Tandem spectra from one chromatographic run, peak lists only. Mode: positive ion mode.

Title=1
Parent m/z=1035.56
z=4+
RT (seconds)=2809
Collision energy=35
958.95/100
1202.11/47
1201.50/43
932.63/42
1438.07/38
1264.82/35
952.98/35
1259.11/33
1111.71/30
951.22/29
1022.53/27
1265.84/27
1332.15/27
1429.27/26
1008.85/25
1437.41/25
1248.93/24
836.77/24

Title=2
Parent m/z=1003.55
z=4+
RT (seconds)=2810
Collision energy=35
958.83/100
836.60/88
989.72/84
959.48/65
932.60/54
1045.71/52
1202.14/52
945.76/50
951.48/47
941.41/45
1065.60/43
1137.60/41
1201.42/39
990.46/37
758.63/36
1113.88/35
986.21/34
1120.08/32

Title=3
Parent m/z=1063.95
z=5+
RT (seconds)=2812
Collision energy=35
1437.82/100
1201.69/98
953.01/97
1429.33/91
1045.69/90
959.31/87
1031.99/78
1376.85/71
951.41/70
1258.97/67
1245.76/60
1430.13/59
1046.64/58
932.43/52
1107.64/50
758.47/47
1009.00/43
1240.68/42

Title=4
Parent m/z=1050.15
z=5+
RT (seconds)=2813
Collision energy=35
1032.11/100
1169.44/64
1032.86/64
1001.22/57
1230.29/54
1221.33/51
1240.46/50
1167.60/45
1190.98/44
1037.82/37
1278.26/36
927.17/34
1107.17/32
1413.33/31
1173.40/30
896.61/29
983.37/28
1466.65/27

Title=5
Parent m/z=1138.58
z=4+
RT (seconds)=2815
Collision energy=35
1119.85/100
1045.75/52
1429.10/52
1437.68/47
1121.05/42
932.53/37
958.83/36
1202.08/36
1117.77/33
1201.16/31
1123.14/30
951.37/27
1024.98/27
1189.58/26
1438.33/25
1169.52/25
836.68/24
1115.99/24

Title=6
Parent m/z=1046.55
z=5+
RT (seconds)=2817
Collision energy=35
1028.64/100
1029.64/55
1016.75/31
759.68/19
1002.90/17
1030.58/13
742.70/12
1208.27/11
741.36/9
1212.38/9
758.76/8
1002.22/8
1136.38/7
1182.01/7
1003.71/7
975.83/7
1213.14/6
1025.46/6

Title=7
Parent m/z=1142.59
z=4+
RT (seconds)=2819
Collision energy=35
1438.16/100
1202.01/54
1437.27/43
959.14/40
1045.78/37
932.63/36
951.41/31
1111.02/28
1175.44/24
845.60/24
1201.29/23
836.61/22
1332.21/22
758.54/21
1212.95/20
1439.03/20
1130.05/19
1169.92/19

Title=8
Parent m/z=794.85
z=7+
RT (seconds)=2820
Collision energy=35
780.29/100
957.53/92
968.46/82
878.42/80
775.06/75
758.58/74
753.48/73
926.44/73
858.67/71
903.93/68
771.06/59
900.27/55
771.95/54
881.81/50
845.51/50
923.24/50
762.08/49
911.23/48

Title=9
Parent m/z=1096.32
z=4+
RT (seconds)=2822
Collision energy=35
1437.71/100
1201.85/85
959.15/65
1438.33/63
1045.75/61
932.67/50
1393.74/46
836.83/46
1508.98/45
1203.19/42
1338.15/38
1393.06/36
1356.61/35
1296.76/34
1351.04/33
1251.18/30
953.07/30
758.51/30

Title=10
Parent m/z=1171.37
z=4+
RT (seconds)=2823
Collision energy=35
1437.78/100
1110.90/60
1250.86/52
1201.52/48
1153.79/44
1155.45/38
1132.86/34
932.57/30
1332.39/30
951.39/28
1106.68/28
836.63/28
1251.49/27
896.23/27
1045.72/27
1138.23/25
758.66/24
1150.28/24

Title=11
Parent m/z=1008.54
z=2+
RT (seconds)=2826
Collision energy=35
951.41/100
836.87/91
932.67/56
1045.72/46
1201.81/45
971.62/39
758.58/22
1084.66/22
845.63/20
990.98/19
1202.90/18
1314.86/18
1046.76/16
933.76/16
972.67/14
780.27/14
942.75/14
991.83/13

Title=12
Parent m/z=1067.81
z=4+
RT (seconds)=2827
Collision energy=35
959.31/100
1201.69/75
1437.67/72
1045.83/50
1438.59/50
951.40/47
1395.02/40
1377.03/40
932.69/39
1054.96/32
836.84/31
952.75/31
1165.40/29
958.58/28
953.52/28
758.62/27
1332.07/26
1333.06/26

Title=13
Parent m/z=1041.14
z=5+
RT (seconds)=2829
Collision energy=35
1024.65/100
1023.58/62
1016.12/35
959.56/34
1027.45/33
1166.13/32
1019.98/32
1201.10/29
1414.90/27
1205.19/25
994.02/25
763.03/25
1022.43/24
1174.73/24
1190.92/24
1218.21/22
870.89/22
1235.54/21

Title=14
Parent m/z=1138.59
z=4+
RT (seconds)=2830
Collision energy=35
1201.74/100
1438.24/61
1429.05/54
1437.51/53
1332.42/49
1123.78/47
932.62/44
837.04/43
1045.70/40
1259.47/40
1439.00/37
1202.95/34
959.24/33
1325.95/33
1163.90/33
951.47/33
1120.85/29
1429.83/29

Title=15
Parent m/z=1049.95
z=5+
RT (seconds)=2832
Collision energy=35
1032.29/100
1168.80/98
1031.10/80
1034.00/48
1207.80/48
1011.32/48
1027.68/46
930.01/43
1163.68/41
1038.59/37
1008.87/37
1016.61/36
1017.35/35
1172.92/34
1022.76/33
1190.76/32
1142.18/30
1195.45/30

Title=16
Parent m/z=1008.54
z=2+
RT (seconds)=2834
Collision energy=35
951.38/100
836.71/63
1045.69/63
932.64/51
1201.83/49
971.58/46
845.67/23
758.54/23
1084.66/22
1315.00/16
990.86/15
942.51/14
1171.78/12
714.70/11
601.62/11
780.05/11
933.67/11
827.59/9

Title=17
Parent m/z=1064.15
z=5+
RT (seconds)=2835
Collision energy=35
1201.36/100
1157.90/74
1045.62/56
1031.79/55
932.65/50
958.92/42
953.22/40
1046.72/34
1129.48/34
1202.10/34
1154.07/33
1050.90/32
959.58/30
951.41/30
758.49/30
1290.63/29
1047.60/29
954.76/28

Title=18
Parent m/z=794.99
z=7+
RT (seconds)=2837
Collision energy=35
780.41/100
858.68/57
903.98/55
758.51/52
854.16/40
968.51/38
753.37/36
772.13/31
957.55/31
926.62/31
900.09/29
1144.43/29
878.00/27
907.63/27
778.74/26
762.19/25
714.62/25
774.86/25

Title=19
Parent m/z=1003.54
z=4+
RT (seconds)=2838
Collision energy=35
959.32/100
951.36/38
1201.97/31
932.65/30
1045.48/29
947.09/26
1137.82/25
958.54/21
990.11/20
953.35/20
837.01/19
1258.84/19
1116.67/18
1138.81/18
758.56/18
1323.01/17
1189.96/16
985.72/16

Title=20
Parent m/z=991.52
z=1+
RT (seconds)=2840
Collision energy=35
973.61/100
974.35/96
878.61/82
896.57/75
963.75/65
933.96/57
897.47/55
818.87/46
971.54/39
974.96/36
763.44/32
947.97/28
972.65/27
956.58/22
969.49/22
534.42/22
946.57/21
962.97/20

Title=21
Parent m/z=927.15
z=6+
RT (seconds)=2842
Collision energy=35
904.00/100
1129.71/78
900.48/51
882.24/28
904.88/24
911.37/20
896.77/16
1138.48/15
1296.86/15
1181.87/14
1130.47/13
963.97/13
972.94/12
996.50/12
1201.27/12
914.05/10
1110.58/10
780.36/10

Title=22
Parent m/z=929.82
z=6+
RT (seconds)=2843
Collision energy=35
858.63/100
907.30/75
960.72/72
758.57/59
1144.37/59
903.63/56
1205.45/55
854.17/48
1183.53/48
1181.84/48
998.50/47
1133.59/45
912.56/44
1200.91/44
1110.78/40
882.13/38
1053.58/37
968.58/36

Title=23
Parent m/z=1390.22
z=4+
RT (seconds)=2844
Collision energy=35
1201.75/100
1437.87/98
1481.20/80
1561.82/76
1343.58/75
1480.53/73
1594.43/71
1523.65/63
951.47/54
1633.35/54
1045.74/49
1505.74/46
1315.98/43
932.57/40
1595.12/39
1561.14/38
1670.39/36
1626.95/33

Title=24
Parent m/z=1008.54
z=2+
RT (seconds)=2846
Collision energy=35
951.46/100
836.85/98
932.59/57
1045.70/55
1201.85/52
971.63/44
845.56/27
758.49/26
1084.66/25
1202.90/22
933.70/21
1314.97/19
780.45/17
1046.76/17
972.64/17
991.60/16
942.47/14
1085.77/12

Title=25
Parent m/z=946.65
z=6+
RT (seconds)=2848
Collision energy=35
890.44/100
928.87/69
929.60/49
933.77/48
1139.23/45
1144.60/45
903.74/42
1421.66/37
1206.43/36
780.02/33
865.47/33
917.29/31
1383.39/31
1063.24/30
1138.23/30
829.52/28
1044.45/27
1134.09/26

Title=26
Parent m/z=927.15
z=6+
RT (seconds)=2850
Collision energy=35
1201.34/100
904.08/98
882.29/65
1138.45/63
1144.64/53
758.62/50
1158.18/50
858.65/50
780.21/48
1196.97/48
1008.92/46
968.43/46
1110.74/46
900.31/44
1179.59/38
957.60/38
1001.04/37
1129.58/34

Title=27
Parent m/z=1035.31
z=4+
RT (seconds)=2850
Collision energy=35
959.08/100
1201.98/53
951.55/40
1258.95/36
1201.36/34
1437.74/34
953.68/33
1022.92/31
1248.81/31
932.60/31
1429.40/31
836.72/28
953.00/27
1020.70/24
1438.69/24
1110.74/24
1332.25/23
758.57/23

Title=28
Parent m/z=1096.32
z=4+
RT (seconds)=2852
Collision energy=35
1296.55/100
1438.25/99
1393.62/71
959.39/61
932.63/54
1201.20/49
1202.78/49
1045.82/46
1437.49/46
951.39/44
1201.92/43
1332.19/43
1438.95/40
1508.93/40
991.81/38
1035.89/38
1080.91/34
1259.14/31

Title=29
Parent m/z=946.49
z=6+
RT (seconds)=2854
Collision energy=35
1186.12/100
929.61/100
928.36/97
1111.27/94
1301.42/87
1181.93/70
1044.06/65
1314.90/57
901.93/51
649.67/51
898.33/51
1066.88/49
916.01/47
999.41/43
933.14/41
1129.86/38
771.85/37
833.52/37

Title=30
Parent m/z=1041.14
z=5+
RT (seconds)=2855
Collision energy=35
1205.70/100
1196.77/95
1201.21/87
1024.86/68
1157.40/60
1021.26/52
1158.14/39
927.58/38
1023.72/37
1009.80/35
1290.18/32
937.80/31
1026.86/29
1108.46/28
1023.06/26
1191.51/26
998.05/25
1253.77/24

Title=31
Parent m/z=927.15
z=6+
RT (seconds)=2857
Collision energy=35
904.06/100
1129.60/53
900.39/39
858.54/25
1144.33/22
1130.48/22
1296.74/21
882.20/19
1201.21/18
905.03/17
968.40/16
896.76/15
1138.30/14
758.53/13
1182.02/13
762.02/13
1145.10/12
1000.98/12

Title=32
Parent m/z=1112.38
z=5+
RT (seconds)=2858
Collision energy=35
1225.19/100
1053.45/70
1196.58/59
1171.61/59
959.22/57
1282.02/48
1343.57/39
1253.68/39
1220.79/35
1201.93/34
1251.37/27
1438.70/27
932.59/25
1224.40/25
1201.33/24
1045.85/24
1334.70/23
836.89/22

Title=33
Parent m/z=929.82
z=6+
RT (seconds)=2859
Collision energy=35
758.50/100
1205.42/89
1138.41/83
903.63/80
907.42/72
960.92/70
906.67/66
858.62/57
998.94/56
1161.94/54
1144.33/54
854.26/52
1182.16/48
1133.99/46
1201.03/43
882.43/42
972.81/41
1183.66/38

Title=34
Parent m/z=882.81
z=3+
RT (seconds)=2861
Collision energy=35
871.38/100
1168.44/67
865.52/65
1124.89/60
1138.40/55
1167.78/51
1139.25/46
854.07/44
1247.04/37
1124.20/37
1050.66/34
1051.40/34
854.91/33
986.85/30
913.01/26
986.16/25
864.26/18
862.62/12

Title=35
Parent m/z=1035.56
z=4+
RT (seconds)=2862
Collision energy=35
959.51/100
1201.87/92
958.76/72
951.45/69
1437.66/68
953.32/61
1116.18/55
932.61/52
1438.62/47
1202.82/46
1022.73/43
1265.81/42
758.53/41
1110.72/41
836.90/40
1248.90/39
1201.27/37
1249.89/35

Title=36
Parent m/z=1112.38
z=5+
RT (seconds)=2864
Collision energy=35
1225.26/100
1196.46/55
1253.42/51
1201.83/48
1281.94/47
959.06/47
1171.84/45
1437.68/37
1343.62/36
1053.57/35
1438.70/33
1045.82/33
951.49/32
932.65/30
1220.91/29
1052.95/21
1251.34/20
1334.73/19

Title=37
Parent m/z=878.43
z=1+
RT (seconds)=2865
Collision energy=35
861.59/100
860.63/81
850.67/53
765.65/53
850.05/16
843.55/15
779.53/15
761.48/14
833.61/14
859.84/13
664.50/13
551.35/11
692.47/10
764.80/10
650.52/8
763.54/8
747.60/7
748.56/7

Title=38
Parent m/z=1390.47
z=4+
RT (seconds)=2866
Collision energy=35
1480.98/100
1561.57/93
1437.68/78
1201.79/75
1343.64/71
1594.35/58
1633.23/51
1316.10/50
951.41/43
1523.92/41
1045.65/39
1505.70/37
1632.63/34
1438.54/33
1595.18/31
1334.98/31
1555.64/29
932.67/28

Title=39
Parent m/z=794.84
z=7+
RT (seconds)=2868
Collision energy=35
968.34/100
780.14/75
903.95/66
854.05/63
758.55/60
1138.52/60
771.10/56
772.15/56
901.80/52
878.56/48
858.72/44
780.85/43
1008.85/42
845.80/38
926.40/38
900.36/38
911.13/35
881.76/33

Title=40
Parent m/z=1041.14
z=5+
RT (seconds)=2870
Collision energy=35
1205.46/100
1201.31/90
1157.98/56
1025.22/50
1196.78/48
1202.20/47
1015.07/37
1023.74/37
944.01/36
1179.35/33
1197.79/31
1020.36/31
1025.83/29
1000.67/25
1112.56/24
1238.03/23
1022.83/22
1289.20/22

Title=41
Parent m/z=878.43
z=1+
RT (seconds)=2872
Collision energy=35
860.68/100
861.59/90
850.60/65
765.66/42
765.05/25
833.59/18
859.86/18
761.44/16
843.62/16
551.37/14
779.41/14
849.93/13
664.45/12
763.58/10
692.50/9
832.71/8
762.62/8
842.78/7

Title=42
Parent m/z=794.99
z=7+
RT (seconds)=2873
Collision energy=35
903.99/100
780.01/98
957.77/78
858.50/76
968.63/76
771.33/76
780.81/73
758.64/64
926.44/63
772.35/63
878.50/57
714.66/50
854.37/49
881.99/48
753.29/48
775.11/48
1144.50/40
845.67/39

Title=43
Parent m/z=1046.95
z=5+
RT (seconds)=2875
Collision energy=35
1028.51/100
1029.63/58
1016.60/32
1208.24/30
1212.33/28
1002.61/23
1030.61/18
1165.26/18
1017.81/18
1164.50/16
1010.70/16
986.24/14
759.79/13
1203.61/11
1241.48/10
1024.89/10
1009.94/8
860.19/8

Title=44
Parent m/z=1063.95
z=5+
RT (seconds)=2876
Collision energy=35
1201.39/100
1157.83/97
958.91/83
1183.97/62
1031.81/55
1429.56/51
932.69/47
836.95/46
1202.71/46
953.02/41
1046.80/41
1130.11/40
1046.00/40
758.49/32
1027.64/30
1033.89/29
1176.21/29
1377.77/29

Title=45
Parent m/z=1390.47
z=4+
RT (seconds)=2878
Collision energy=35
1561.69/100
1480.79/98
1201.69/87
1632.92/84
1437.71/80
1594.76/76
1505.91/59
1343.99/58
951.42/54
1438.62/43
932.60/40
1523.82/39
1316.16/38
1045.71/33
1627.15/31
1555.93/30
1588.79/30
836.83/30

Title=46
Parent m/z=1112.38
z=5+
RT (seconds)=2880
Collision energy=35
1225.29/100
1201.67/64
1196.28/50
1282.11/49
1053.35/41
1220.65/41
1171.50/38
958.82/37
1437.79/36
1253.63/35
1343.72/32
951.97/30
1438.56/27
932.65/24
1045.76/22
836.92/22
1297.11/22
1332.22/21

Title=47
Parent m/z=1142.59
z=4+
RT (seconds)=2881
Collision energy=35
1437.81/100
1201.79/80
1438.64/70
959.09/45
1259.38/44
932.67/40
951.43/39
1045.74/38
1251.45/26
836.77/26
1213.49/25
953.04/25
1289.09/25
1429.67/25
845.62/23
758.58/22
998.72/22
1084.92/20

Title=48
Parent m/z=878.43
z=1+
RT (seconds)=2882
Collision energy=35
861.50/100
860.57/78
850.48/68
765.50/55
833.57/18
859.87/16
843.62/14
779.47/14
551.34/12
664.47/11
763.53/11
832.59/9
761.59/9
692.42/9
579.38/8
842.68/7
747.31/7
650.37/6

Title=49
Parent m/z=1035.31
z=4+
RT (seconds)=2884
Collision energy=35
1202.05/100
959.52/88
1437.72/88
958.84/74
953.16/70
932.59/58
1438.66/58
1023.11/57
951.50/54
1116.44/52
758.54/46
1110.91/41
1201.24/40
1259.39/40
1248.85/39
1265.92/38
1020.51/35
1332.27/34

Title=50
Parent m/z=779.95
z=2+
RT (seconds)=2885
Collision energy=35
762.48/100
932.60/54
761.50/52
1045.67/38
601.60/34
514.42/31
758.52/29
751.49/27
666.51/24
664.43/24
551.31/23
657.93/18
627.57/18
933.75/18
714.63/14
480.37/14
763.54/13
1046.79/12

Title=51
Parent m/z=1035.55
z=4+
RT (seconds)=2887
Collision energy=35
958.90/100
1202.07/88
953.43/79
1438.24/77
951.48/64
959.57/59
932.62/58
1022.71/54
836.91/51
1201.31/50
1021.19/50
1116.65/45
1259.18/44
1008.98/42
1265.79/41
1248.86/40
1249.94/39
1437.36/39

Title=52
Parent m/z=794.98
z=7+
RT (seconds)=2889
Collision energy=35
780.38/100
968.63/67
904.03/52
758.56/44
753.34/44
858.70/44
926.49/43
771.88/40
775.14/38
782.52/38
900.28/36
973.03/35
854.21/32
923.09/29
907.55/29
881.93/29
1138.56/29
762.49/26

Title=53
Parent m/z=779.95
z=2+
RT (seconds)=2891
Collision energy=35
762.47/100
761.49/59
932.64/52
1045.73/41
666.36/35
514.38/28
601.68/27
658.19/26
758.59/25
751.52/24
664.52/23
551.47/21
627.49/18
763.37/17
771.33/15
744.49/14
933.63/13
1046.85/13

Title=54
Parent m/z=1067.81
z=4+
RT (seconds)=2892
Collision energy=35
1201.63/100
959.25/59
1437.70/50
1045.72/36
932.63/34
1438.55/32
1251.27/32
1394.98/32
1258.56/27
1202.72/26
951.38/26
1332.30/24
953.51/24
1239.82/24
1376.85/23
1164.80/23
958.56/22
836.81/22

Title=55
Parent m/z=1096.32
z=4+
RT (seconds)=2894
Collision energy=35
1438.23/100
951.45/84
1296.38/73
1045.72/71
1201.50/60
1202.37/59
1393.30/55
932.68/52
1437.49/52
1151.30/49
1393.97/48
958.95/46
1509.06/41
1429.39/39
1350.82/37
1439.03/36
1297.10/36
1332.70/35

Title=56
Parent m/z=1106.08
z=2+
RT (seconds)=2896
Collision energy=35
928.65/100
1283.59/64
1091.68/39
1265.65/31
1440.80/25
1807.97/23
1607.75/18
604.45/11
1238.77/10
1508.74/9
1437.85/9
404.32/9
1878.93/9
1353.81/8
1789.88/7
1428.96/7
771.36/7
753.36/6

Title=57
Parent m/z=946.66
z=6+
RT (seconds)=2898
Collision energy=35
998.07/100
929.75/76
890.66/56
1102.16/48
1204.10/40
1306.54/30
764.16/30
719.48/29
976.88/29
1009.08/26
1432.28/23
1187.39/22
1464.48/20
788.61/19
1441.94/18
872.51/17
918.70/15
839.62/14

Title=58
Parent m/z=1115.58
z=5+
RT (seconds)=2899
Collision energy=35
1103.32/100
1099.89/77
1098.99/56
1257.20/28
1175.42/27
964.32/25
1045.78/24
1229.24/23
1343.57/22
1201.78/21
1209.25/20
932.64/19
959.24/18
1056.28/18
951.34/18
1167.90/17
1200.30/17
943.15/16

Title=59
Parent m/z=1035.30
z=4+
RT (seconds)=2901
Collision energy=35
959.06/100
1202.01/74
1022.76/38
951.45/35
1437.99/34
1201.23/32
932.65/31
1438.71/30
953.01/29
1116.03/28
1258.60/28
836.72/27
1021.12/27
1265.99/26
1111.72/25
1110.75/25
1248.91/24
758.57/22

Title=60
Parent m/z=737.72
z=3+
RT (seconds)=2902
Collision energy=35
720.46/100
719.52/96
623.95/52
728.15/47
666.32/45
710.70/43
678.65/39
551.17/33
694.44/31
927.13/29
673.65/29
721.65/28
261.24/25
709.44/22
691.86/21
636.27/20
600.92/20
484.41/19

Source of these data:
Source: Homo sapiens
Mass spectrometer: Thermo LTQ XL
This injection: fraction: gel slice H; method: gel loaded with 2ug_Protein; material: sweat; treatment: exercise on treadmill; chromatography: Reversed phase; Easy-Spray PepMap 50µm x 150µm, 100Å, 2µm
Data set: The in-gel proteomic characterization of exercise-induced sweat - (part III)
Repository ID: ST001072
